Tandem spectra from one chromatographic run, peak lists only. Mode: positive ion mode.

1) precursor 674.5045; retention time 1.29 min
WEAK [0-5%]: 89.0589 133.0855 177.1166 542.3307
MEDIUM [5-25%]: 503.3047 557.1478 614.2699 657.4710
STRONG [25-60%]: 614.1747
VERY STRONG [60-100%]: 616.1698 674.4999

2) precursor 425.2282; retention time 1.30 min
WEAK [0-5%]: 86.0308 177.1287
MEDIUM [5-25%]: 99.0435 105.0728 135.0809 141.0939 144.0996 233.1224 249.1121
STRONG [25-60%]: 85.0319
VERY STRONG [60-100%]: 133.0661 291.1613

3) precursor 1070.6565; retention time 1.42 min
WEAK [0-5%]: 104.1085 184.0723 496.3352 499.2216 518.3061 518.3254 519.3203 521.3489 522.3353 526.3425 543.3282 545.3323 545.3585 550.3407 560.2926 568.3406 569.3481 578.3870 1008.4863 1034.6349 1039.4502 1052.5981
MEDIUM [5-25%]: 520.3359 534.2943 542.3206 544.3400
STRONG [25-60%]: 558.2956
VERY STRONG [60-100%]: 1070.6698

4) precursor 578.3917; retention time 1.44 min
MEDIUM [5-25%]: 184.0734 502.3265 518.3160 578.3872
VERY STRONG [60-100%]: 520.3374

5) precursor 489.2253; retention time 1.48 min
WEAK [0-5%]: 119.0883 147.1307 195.0402 196.0387 294.9970 306.2811 385.1368 387.1169 418.3708 429.1958 472.2759
MEDIUM [5-25%]: 105.0714 237.0813 369.1514
STRONG [25-60%]: 59.0636
VERY STRONG [60-100%]: 489.2269

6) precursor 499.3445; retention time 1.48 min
WEAK [0-5%]: 59.0647 86.0981 87.0988 125.0017 187.0798 195.0365 366.0201 481.3239 482.3737 496.3342
MEDIUM [5-25%]: 185.0773 186.0777
STRONG [25-60%]: 184.0734
VERY STRONG [60-100%]: 499.3468

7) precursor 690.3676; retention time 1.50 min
WEAK [0-5%]: 478.3269 630.1942
MEDIUM [5-25%]: 690.3705
STRONG [25-60%]: 184.0735
VERY STRONG [60-100%]: 496.3401

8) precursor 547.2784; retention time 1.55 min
WEAK [0-5%]: 86.0975 105.1107 530.3746
MEDIUM [5-25%]: 104.1074 124.9994 185.0757 528.3412 547.2747
STRONG [25-60%]: 529.3455
VERY STRONG [60-100%]: 184.0729

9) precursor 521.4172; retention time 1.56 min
WEAK [0-5%]: 258.1073 321.2762 338.2800 379.2849 467.3949 519.6591 519.6913
MEDIUM [5-25%]: 86.1001 104.1082 105.1111 125.0003 223.1647 345.2654 375.3553 391.3531 405.3716 444.2526 457.3972 461.2513 485.4046 503.4010 504.2282
STRONG [25-60%]: 185.0760 462.2581 503.3323
VERY STRONG [60-100%]: 184.0737 521.4147

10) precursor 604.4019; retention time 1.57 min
MEDIUM [5-25%]: 184.0736 528.3446 604.4086
VERY STRONG [60-100%]: 546.3535

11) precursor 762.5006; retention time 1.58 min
WEAK [0-5%]: 184.0695 419.1810 475.2033 478.2555 478.3269 509.2671 515.3069 518.3142 518.3229 519.3365 553.1852 569.3441 599.2186 702.2449 702.2697 702.2961 702.3266 702.3509 704.4143 704.4507 744.4039 745.5383 745.5903
MEDIUM [5-25%]: 104.1089 431.1957 496.3315 534.2864
STRONG [25-60%]: 568.3383
VERY STRONG [60-100%]: 762.4940

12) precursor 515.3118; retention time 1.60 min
WEAK [0-5%]: 60.0859 86.0979 124.9992 162.9479 166.0638 184.0740 236.9838 240.1021 295.1941 296.0580 316.9478 346.0081 359.1843 375.1618 419.1915 419.2562 431.1858 449.1975 475.2159 476.7706 478.2605 496.3357 511.1537 513.6678
MEDIUM [5-25%]: 104.1085 313.2733 478.3293 485.7790
VERY STRONG [60-100%]: 515.3134

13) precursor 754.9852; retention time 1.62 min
WEAK [0-5%]: 104.1086
MEDIUM [5-25%]: 184.0737 459.2458 478.3286
STRONG [25-60%]: 754.9877
VERY STRONG [60-100%]: 496.3378 518.3181

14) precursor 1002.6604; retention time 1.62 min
WEAK [0-5%]: 459.2492 754.9877
MEDIUM [5-25%]: 496.3387 518.3189
VERY STRONG [60-100%]: 991.6668 1002.6518

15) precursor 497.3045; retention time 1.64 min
WEAK [0-5%]: 166.0632 258.1103 313.2742 420.2590 478.3290 495.7529
MEDIUM [5-25%]: 86.0988 105.1120 125.0010 314.2771
STRONG [25-60%]: 104.1090 185.0771 479.3324
VERY STRONG [60-100%]: 184.0743

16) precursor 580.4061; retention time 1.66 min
WEAK [0-5%]: 504.3448
STRONG [25-60%]: 184.0738
VERY STRONG [60-100%]: 522.3535

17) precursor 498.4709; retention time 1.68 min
WEAK [0-5%]: 106.1128 314.2773 421.2612
MEDIUM [5-25%]: 86.0981 105.1115 125.0003 315.2797 496.7517
STRONG [25-60%]: 104.1084 185.0768 186.0782
VERY STRONG [60-100%]: 184.0740 480.3348

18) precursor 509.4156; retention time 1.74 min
WEAK [0-5%]: 183.0339 183.0458 184.0684 185.0834 195.0385 230.0056 251.1955 277.2166 293.1800 331.2192 342.0244 367.2009 380.1138 391.1363 429.2814 436.1811 436.2233 438.3334 445.3701 449.1891 451.1640 474.3663 491.3259 491.3400 492.2837 492.3745
MEDIUM [5-25%]: 59.0632 229.0021 435.1805 436.1649 468.1823 492.2314
VERY STRONG [60-100%]: 509.4128

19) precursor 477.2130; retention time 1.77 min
MEDIUM [5-25%]: 117.0092 147.0195 165.0297 379.1036
STRONG [25-60%]: 183.0416 477.2166
VERY STRONG [60-100%]: 229.0017 435.1697

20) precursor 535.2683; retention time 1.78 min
WEAK [0-5%]: 86.0968 104.1086 161.0922 162.0974 184.0683 195.0358 203.0604 256.9636 329.2897 339.2816 341.3139 363.1742 379.1087 475.1710 476.2321 505.5430 522.3140
MEDIUM [5-25%]: 59.0629 414.9508 475.2152
VERY STRONG [60-100%]: 535.2730

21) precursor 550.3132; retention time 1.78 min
WEAK [0-5%]: 129.0568 235.1444 279.1284 491.2350
MEDIUM [5-25%]: 59.0635 133.0648 135.0800 175.0619 184.0728 279.1180 297.1319 309.1312 399.2124 413.1935 485.2662
STRONG [25-60%]: 119.0849 237.1624
VERY STRONG [60-100%]: 533.2892 550.3059

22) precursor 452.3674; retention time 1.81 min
WEAK [0-5%]: 59.0624 69.0709 81.0717 87.0461 89.0636 95.0893 97.1057 133.0848 133.0979 135.1140 159.1154 181.1782 281.0531 291.2696 305.2555 371.3283 375.3272 381.3155 417.2829 417.2964 435.1748 435.3519 435.3716
MEDIUM [5-25%]: 85.0308 239.1496 258.2782 279.2338 389.3412 399.3279 417.3383
VERY STRONG [60-100%]: 452.3727

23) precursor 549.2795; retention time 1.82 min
WEAK [0-5%]: 86.1027 104.1062 175.1055 185.0771 195.0324 229.0054 355.2812 435.1687 437.1962 489.2283 490.2299 490.2514 491.2369 493.1933 493.2220 504.3438 505.3541 532.1920 547.5213
MEDIUM [5-25%]: 59.0632 184.0740
VERY STRONG [60-100%]: 549.2839

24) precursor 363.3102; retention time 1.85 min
WEAK [0-5%]: 107.0668 121.0202 177.1080 242.9839
MEDIUM [5-25%]: 89.0605 151.0954 183.0383 213.0251 251.0459 302.0307
STRONG [25-60%]: 133.0853 303.2169 346.0181 363.3149
VERY STRONG [60-100%]: 195.1217

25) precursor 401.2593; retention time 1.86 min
MEDIUM [5-25%]: 59.0642 59.0742 254.9451 340.9790 343.1655 359.2090 399.2791
STRONG [25-60%]: 289.0668 296.9559 299.1971 341.1918 343.1947
VERY STRONG [60-100%]: 281.1792

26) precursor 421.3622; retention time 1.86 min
WEAK [0-5%]: 112.9953 116.9699 195.0373 240.9883 256.9903 257.0008 257.0129 300.9916 319.0087 360.2262 361.1630 361.3319 363.1598 401.1976
MEDIUM [5-25%]: 198.9534 275.0052 281.1577 320.1858 321.1460 321.2118 338.2031 361.1810 380.2291
STRONG [25-60%]: 59.0640 320.1993
VERY STRONG [60-100%]: 421.3616

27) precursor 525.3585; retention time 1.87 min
WEAK [0-5%]: 59.0631 86.0991 87.1004 104.1098 105.1107 105.1236 124.9994 187.0813 195.0322 235.1439 237.1597 328.2078 339.2935 342.2981 405.1862 437.2624 464.2291 465.2971 505.3780 507.2866 507.3356 507.3745 522.3493 522.3583
MEDIUM [5-25%]: 184.0746 185.0787 186.0803 507.3524
VERY STRONG [60-100%]: 525.3645

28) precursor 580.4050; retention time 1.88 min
MEDIUM [5-25%]: 184.0741 504.3437 580.4040
VERY STRONG [60-100%]: 522.3556

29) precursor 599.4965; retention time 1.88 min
WEAK [0-5%]: 237.0820
MEDIUM [5-25%]: 59.0637 337.2077
VERY STRONG [60-100%]: 319.1953 599.4946

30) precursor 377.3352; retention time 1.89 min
WEAK [0-5%]: 98.9778 195.0345 316.9735 317.0260 336.1754 349.2156
MEDIUM [5-25%]: 196.9162 274.9763 337.1987
STRONG [25-60%]: 59.0632 319.1903
VERY STRONG [60-100%]: 256.9666 377.3326

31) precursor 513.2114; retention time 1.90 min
WEAK [0-5%]: 184.0739 232.9837 250.9813
MEDIUM [5-25%]: 195.0365
STRONG [25-60%]: 513.2142
VERY STRONG [60-100%]: 457.1486

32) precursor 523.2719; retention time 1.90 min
WEAK [0-5%]: 86.0968 105.1105 339.2949 340.2960
MEDIUM [5-25%]: 59.0631 104.1072 124.9998 185.0764 504.3425
STRONG [25-60%]: 505.3459 523.2697
VERY STRONG [60-100%]: 184.0730

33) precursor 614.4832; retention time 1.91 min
WEAK [0-5%]: 221.1376 327.2005 371.2273
MEDIUM [5-25%]: 89.0612 133.0862 177.1121 597.4541
STRONG [25-60%]: 415.2529
VERY STRONG [60-100%]: 614.4802

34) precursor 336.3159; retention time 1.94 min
WEAK [0-5%]: 169.1580
MEDIUM [5-25%]: 133.0875 301.2851
STRONG [25-60%]: 89.0609 319.2858
VERY STRONG [60-100%]: 151.0973

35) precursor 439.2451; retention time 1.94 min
MEDIUM [5-25%]: 337.2054 379.2159 439.2466
VERY STRONG [60-100%]: 319.1946

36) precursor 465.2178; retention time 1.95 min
WEAK [0-5%]: 147.0793 213.0552 222.1428 234.1386 259.0084 448.3506
MEDIUM [5-25%]: 119.0851 131.0845 167.0614 197.0716 223.1488 225.0716 281.1093 299.1230 313.1344 409.1175 465.2136
STRONG [25-60%]: 220.1249 237.1643 331.1453
VERY STRONG [60-100%]: 235.1481

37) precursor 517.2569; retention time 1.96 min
WEAK [0-5%]: 119.0472 133.0654 161.0125 396.9777 407.2848 457.3061 466.0180 502.3233
MEDIUM [5-25%]: 104.1086 105.0696 131.0129 217.0205 328.2959 397.1577 404.0386 414.2632 459.2261 466.0336 466.0592 499.3891
STRONG [25-60%]: 119.0877 457.2899 482.0690
VERY STRONG [60-100%]: 458.2927 517.2532

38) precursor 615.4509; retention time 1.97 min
WEAK [0-5%]: 90.0641 221.1379 371.2245 613.5256
MEDIUM [5-25%]: 89.0614 134.0896 177.1122 178.1154 327.1995 598.4636
STRONG [25-60%]: 133.0858
VERY STRONG [60-100%]: 415.2537 416.2566

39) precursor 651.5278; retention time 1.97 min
WEAK [0-5%]: 163.1100 184.0740 185.0746 195.0341 195.0477 219.1756 319.1920 433.1662 457.3091 533.3493 539.1887 554.3239 578.2770 595.2427 631.4266 633.4869 649.4375
MEDIUM [5-25%]: 59.0632 511.3524 511.3752 595.2740
VERY STRONG [60-100%]: 651.5304

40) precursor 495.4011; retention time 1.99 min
WEAK [0-5%]: 431.3955
MEDIUM [5-25%]: 55.0573 59.0628 133.0987 235.0957 317.2447 329.2307 374.9313 374.9464 435.2764 441.3734 453.1833 460.1083 460.1809 460.3217 460.3459 477.1863
STRONG [25-60%]: 217.0232 435.1712
VERY STRONG [60-100%]: 459.3881 477.3888 495.3946

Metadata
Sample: run type: pooled QC; method: positive ion mode
Data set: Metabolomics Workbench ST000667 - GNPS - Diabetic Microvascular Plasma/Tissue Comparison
